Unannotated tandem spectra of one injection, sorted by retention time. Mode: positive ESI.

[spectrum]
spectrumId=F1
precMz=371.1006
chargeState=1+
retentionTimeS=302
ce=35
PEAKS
355.1292 | 100

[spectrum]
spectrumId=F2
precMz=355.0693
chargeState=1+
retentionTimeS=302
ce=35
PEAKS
267.0671 | 100
326.3601 | 27
284.8894 | 26
336.2777 | 14
337.2571 | 12
313.7540 | 10
338.3528 | 8
297.2447 | 6
255.2828 | 5
339.1371 | 5
311.1369 | 5
307.3290 | 3
229.2342 | 3
291.0929 | 3
296.2390 | 3
272.0906 | 3
115.8449 | 3
283.1946 | 2
269.2534 | 2
114.9261 | 2
295.1448 | 2
252.3030 | 2

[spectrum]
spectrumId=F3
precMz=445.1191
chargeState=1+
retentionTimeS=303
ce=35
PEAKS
429.1176 | 100
398.9560 | 71
427.1573 | 34
426.3009 | 26
403.2891 | 25
341.0375 | 20
400.7329 | 18
422.9774 | 17
428.4399 | 15
417.0428 | 15
430.4374 | 15
421.4865 | 13
434.2266 | 13
415.9290 | 13
371.2368 | 12
423.7912 | 12
436.4726 | 11
402.3480 | 11
431.3520 | 11
415.0760 | 10
422.3602 | 9
279.0665 | 9
404.1533 | 9
385.0257 | 8
382.6848 | 7
404.9235 | 7
369.8670 | 7
407.3177 | 6

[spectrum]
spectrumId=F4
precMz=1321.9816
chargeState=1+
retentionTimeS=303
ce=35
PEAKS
1189.9979 | 100
1321.9961 | 85
1090.0732 | 73
978.0713 | 26
990.2250 | 19
1078.0182 | 14
877.9482 | 13
765.9327 | 11
866.1660 | 11
778.2140 | 8
1091.2312 | 6
1191.0853 | 4
978.9778 | 4
1079.1077 | 4
533.8875 | 4
1057.8883 | 3
957.7111 | 3
1170.2134 | 2
846.2736 | 2
958.4570 | 2
970.2092 | 2

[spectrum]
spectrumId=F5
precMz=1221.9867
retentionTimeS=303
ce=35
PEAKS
1090.0933 | 100
990.1586 | 61
878.0879 | 28
978.1211 | 27
890.1307 | 19
778.0706 | 16
1091.1167 | 9
991.1560 | 9
979.0791 | 4
656.2717 | 3
866.0443 | 3
891.0833 | 3
1172.8821 | 3
1143.9216 | 3
678.2178 | 3
673.9842 | 2
758.2766 | 2
747.1110 | 2

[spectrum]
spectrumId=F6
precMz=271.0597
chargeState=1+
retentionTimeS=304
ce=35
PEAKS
153.0317 | 100
252.9834 | 40
229.0968 | 31
230.0133 | 21
243.1998 | 21
145.1027 | 13
225.1010 | 11
203.1722 | 9
120.9990 | 9
235.2503 | 7
215.0874 | 7
210.9347 | 6
154.1149 | 5
141.1517 | 5
163.1434 | 5
248.1642 | 5
227.0190 | 4
187.1317 | 4
254.1315 | 4
198.8780 | 4
212.9071 | 4
197.1868 | 4
118.9556 | 3
256.9702 | 3
171.0156 | 3
248.7968 | 3
147.0482 | 3
193.2136 | 3

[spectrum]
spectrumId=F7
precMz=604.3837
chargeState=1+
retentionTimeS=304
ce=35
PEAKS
475.0114 | 100
263.2279 | 63
207.0450 | 58
474.3653 | 34
585.8866 | 32
592.2692 | 21
586.5720 | 18
583.8275 | 18
545.4550 | 17
562.3992 | 15
590.0770 | 15
526.7812 | 12
531.1387 | 12
581.1891 | 11
569.8427 | 10
590.8614 | 10
567.6553 | 9
541.5153 | 9
557.9451 | 8
462.4031 | 8
441.5305 | 8
530.5300 | 7
516.1746 | 7
582.3809 | 6
487.3174 | 6
523.0735 | 6
521.7503 | 6
397.4226 | 6

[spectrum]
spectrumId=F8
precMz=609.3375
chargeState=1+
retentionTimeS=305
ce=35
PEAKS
548.3884 | 100
591.4062 | 36
549.3865 | 27
592.4986 | 15
582.1485 | 12
567.2826 | 11
337.3762 | 8
576.5591 | 7
550.5744 | 7
523.0817 | 7
547.3013 | 7
587.8088 | 6
495.4589 | 5
428.2508 | 5
553.7574 | 5
354.0573 | 4
485.5306 | 4
577.4176 | 4
573.6207 | 4
560.8958 | 4
531.6292 | 3
461.4854 | 3
585.5188 | 3
563.3014 | 3
578.4725 | 2
590.3660 | 2
565.8007 | 2

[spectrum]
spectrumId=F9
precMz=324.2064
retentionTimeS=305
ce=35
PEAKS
268.1870 | 100
212.0701 | 3

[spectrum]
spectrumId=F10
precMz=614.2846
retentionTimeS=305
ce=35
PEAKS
595.6273 | 100
572.7577 | 98
590.3585 | 47
593.7881 | 32
470.2349 | 30
593.0630 | 30
527.6214 | 18
596.2841 | 18
329.0972 | 18
407.1339 | 16
491.5287 | 16
460.0353 | 14
381.1475 | 14
541.3995 | 13
586.9871 | 11
578.7283 | 11
525.4066 | 10
568.2817 | 9
489.4396 | 9
587.7032 | 8
550.1005 | 7
494.1812 | 7
530.1010 | 5
591.9653 | 3

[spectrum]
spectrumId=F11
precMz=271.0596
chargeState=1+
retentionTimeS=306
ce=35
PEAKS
152.9265 | 100
229.2278 | 40
253.1749 | 37
225.2079 | 20
230.0745 | 18
242.9986 | 18
145.1013 | 16
118.9359 | 13
203.1667 | 12
183.1885 | 10
153.9502 | 9
247.8662 | 9
226.1303 | 9
210.9916 | 8
163.0656 | 8
192.9754 | 7
214.9840 | 6
201.1029 | 5
165.0422 | 5
223.2034 | 5
157.0419 | 4
252.1916 | 4
91.1144 | 4
176.8781 | 4
253.9898 | 4
227.2482 | 4
184.8794 | 4
235.2268 | 4

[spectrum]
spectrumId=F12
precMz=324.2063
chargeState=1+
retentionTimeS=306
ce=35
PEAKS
268.1532 | 100
212.1335 | 3

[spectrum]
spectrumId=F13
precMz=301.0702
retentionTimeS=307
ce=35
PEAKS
286.1043 | 100
287.1729 | 14
260.0298 | 5
283.2412 | 3
259.2955 | 2

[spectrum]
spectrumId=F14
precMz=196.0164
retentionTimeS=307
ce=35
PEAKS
154.9198 | 100
138.1079 | 16
178.0192 | 8
168.1242 | 3
167.1511 | 3
139.0986 | 3
177.0778 | 3
151.9262 | 2
172.8468 | 2

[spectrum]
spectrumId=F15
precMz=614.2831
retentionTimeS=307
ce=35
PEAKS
594.3587 | 100
592.9741 | 50
583.2458 | 43
585.8965 | 26
595.8319 | 26
569.4383 | 22
467.8192 | 17
375.3344 | 15
417.6682 | 13
603.2344 | 13
559.9593 | 12
578.4618 | 12
574.1729 | 11
488.5258 | 10
305.3329 | 9
473.4760 | 9
431.4402 | 9
554.6779 | 9
582.0159 | 8
365.3995 | 8
610.5002 | 8
573.5040 | 7
572.6523 | 6
423.3782 | 5
604.9885 | 4
541.6124 | 4
199.8663 | 3

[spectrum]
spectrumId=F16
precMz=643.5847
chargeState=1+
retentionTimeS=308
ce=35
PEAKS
625.6550 | 100
622.8007 | 91
499.5140 | 38
336.2129 | 27
583.9044 | 25
631.3780 | 24
597.5009 | 24
626.3077 | 23
546.2037 | 21
610.9093 | 20
608.8266 | 19
601.8444 | 14
288.2477 | 12
620.5149 | 11
407.2964 | 10
511.3588 | 10
397.3876 | 9
434.2436 | 9

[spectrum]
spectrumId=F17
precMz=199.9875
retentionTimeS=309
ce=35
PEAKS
158.8820 | 100
182.0338 | 2

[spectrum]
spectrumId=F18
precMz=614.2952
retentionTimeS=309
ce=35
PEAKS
605.4031 | 100
572.6749 | 88
595.7122 | 56
567.7653 | 49
569.7193 | 29
535.3619 | 25
469.7729 | 22
525.4076 | 21
464.3304 | 20
357.2924 | 16
593.2895 | 14
555.2326 | 14
452.0498 | 13
573.4579 | 11
550.7370 | 9
367.9622 | 8
589.6367 | 8
591.6300 | 6
485.4550 | 6
585.5688 | 6
426.8673 | 5
522.2441 | 5
473.7773 | 3

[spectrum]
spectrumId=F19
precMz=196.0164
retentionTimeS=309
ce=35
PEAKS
154.8679 | 100
138.0356 | 20
178.0415 | 8
172.8508 | 6
177.0606 | 4
168.1183 | 3
138.9725 | 3
151.9756 | 3
167.1758 | 3
150.9845 | 3

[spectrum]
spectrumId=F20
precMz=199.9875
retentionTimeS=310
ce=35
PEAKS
158.8860 | 100

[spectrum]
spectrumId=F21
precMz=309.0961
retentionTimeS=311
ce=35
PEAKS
126.9962 | 100
147.0673 | 38
291.0021 | 37
164.9559 | 26
243.1804 | 16
273.1236 | 14
245.0217 | 14
231.0248 | 13
196.9901 | 11
281.0356 | 10
144.9794 | 8
203.1089 | 8
254.9936 | 7
213.1682 | 6
217.1987 | 6
209.1993 | 5
227.0779 | 5
171.1248 | 5
96.9713 | 5
199.1266 | 5
99.0420 | 4
207.1706 | 4
282.1187 | 4
109.0254 | 4
268.0986 | 3
119.0462 | 3
185.1122 | 3
229.0480 | 3

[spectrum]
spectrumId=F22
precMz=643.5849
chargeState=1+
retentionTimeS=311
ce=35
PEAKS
625.3921 | 100
570.6475 | 65
635.5595 | 46
626.2462 | 39
602.8101 | 23
607.8491 | 22
344.0008 | 21
620.5617 | 17
480.3847 | 16
619.4397 | 14
617.2372 | 11
458.0723 | 11
563.7443 | 5

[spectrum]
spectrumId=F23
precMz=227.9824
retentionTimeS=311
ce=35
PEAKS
186.9403 | 100
210.0788 | 7
200.2249 | 4
204.8439 | 3

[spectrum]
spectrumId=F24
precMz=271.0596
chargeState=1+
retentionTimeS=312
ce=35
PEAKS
254.1756 | 100
231.0144 | 82
244.1198 | 41
153.9860 | 33
225.9843 | 27
230.0983 | 26
153.0664 | 24
253.2527 | 16
145.9478 | 14
224.0906 | 14
198.0506 | 12
258.8629 | 11
154.9515 | 11
172.0425 | 11
227.9007 | 9
212.0550 | 8
228.9390 | 8
116.9044 | 8
216.0847 | 7
147.0721 | 7
214.8013 | 7
249.1954 | 7
135.9130 | 7
119.0824 | 6
109.9216 | 6
243.0196 | 5
213.1276 | 5
186.8585 | 5

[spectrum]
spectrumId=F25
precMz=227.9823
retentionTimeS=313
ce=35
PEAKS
186.9102 | 100
210.0081 | 6
182.0668 | 4
205.0485 | 3
209.1411 | 2
200.2428 | 2

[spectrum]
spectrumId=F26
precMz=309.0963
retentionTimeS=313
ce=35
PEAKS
126.9180 | 100
164.8943 | 44
146.9976 | 38
291.2470 | 33
243.1331 | 22
273.0263 | 18
231.0649 | 14
263.1470 | 14
199.0835 | 12
144.8797 | 11
227.0501 | 10
268.0288 | 10
245.0164 | 9
197.0748 | 9
203.0166 | 9
255.0159 | 7
99.0050 | 7
217.0378 | 7
97.0077 | 6
200.7903 | 5
191.1109 | 5
282.1575 | 5
281.0447 | 5
267.2956 | 5
252.1257 | 5
261.1406 | 4
213.2570 | 4
215.0158 | 4

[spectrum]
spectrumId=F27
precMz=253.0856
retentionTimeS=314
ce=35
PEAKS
235.1326 | 100
151.0109 | 60
212.0125 | 32
207.0707 | 24
225.2594 | 22
211.2211 | 13
197.1273 | 12
147.1220 | 10
238.0647 | 10
217.1013 | 9
152.0117 | 8
224.2243 | 8
175.0067 | 7
127.0880 | 7
185.0536 | 7
209.0928 | 7
193.0215 | 6
210.1490 | 6
234.0771 | 6
195.2433 | 6
232.8395 | 5
193.7937 | 5
122.9127 | 5
236.1779 | 4
164.9699 | 4
192.2278 | 4
162.9513 | 4
187.0297 | 4

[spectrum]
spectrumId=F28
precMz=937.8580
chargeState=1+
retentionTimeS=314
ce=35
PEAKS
417.0319 | 100
864.4843 | 64
920.7237 | 61
638.7712 | 50
918.4135 | 40
878.0049 | 39
879.6216 | 32
928.6522 | 31
901.1613 | 25
882.7906 | 13
474.5425 | 9

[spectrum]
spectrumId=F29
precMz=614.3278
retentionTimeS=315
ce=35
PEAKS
596.6325 | 100
534.9329 | 53
521.7017 | 51
599.1251 | 49
544.9725 | 34
496.5119 | 30
528.6588 | 29
595.7518 | 28
292.7634 | 27
249.3023 | 22
354.8356 | 15
572.8531 | 13
540.6555 | 13
298.9067 | 11
522.7834 | 11
568.0155 | 9

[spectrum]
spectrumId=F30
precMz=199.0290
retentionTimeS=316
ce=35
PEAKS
157.8996 | 100
97.0575 | 17
83.0620 | 16
111.0306 | 12
181.0882 | 11
69.0228 | 11
81.0665 | 9
121.1190 | 8
93.0326 | 7
107.1262 | 6
100.0266 | 6
95.0642 | 5
114.0388 | 5
128.1481 | 5
79.0199 | 4
125.0733 | 4
170.8915 | 3
163.1897 | 3
86.0089 | 3
72.0015 | 3
97.9803 | 2
153.0396 | 2
85.0289 | 2

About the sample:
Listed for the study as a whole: Petroselinum crispum, blank sample
MS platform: LTQ-FT (Thermo Fisher Scientific)
Sample: cultivar: Paramount; treatment: cultivation shelf grown; organism: Petroselinum crispum
Project: LC-MS analysis of parsley
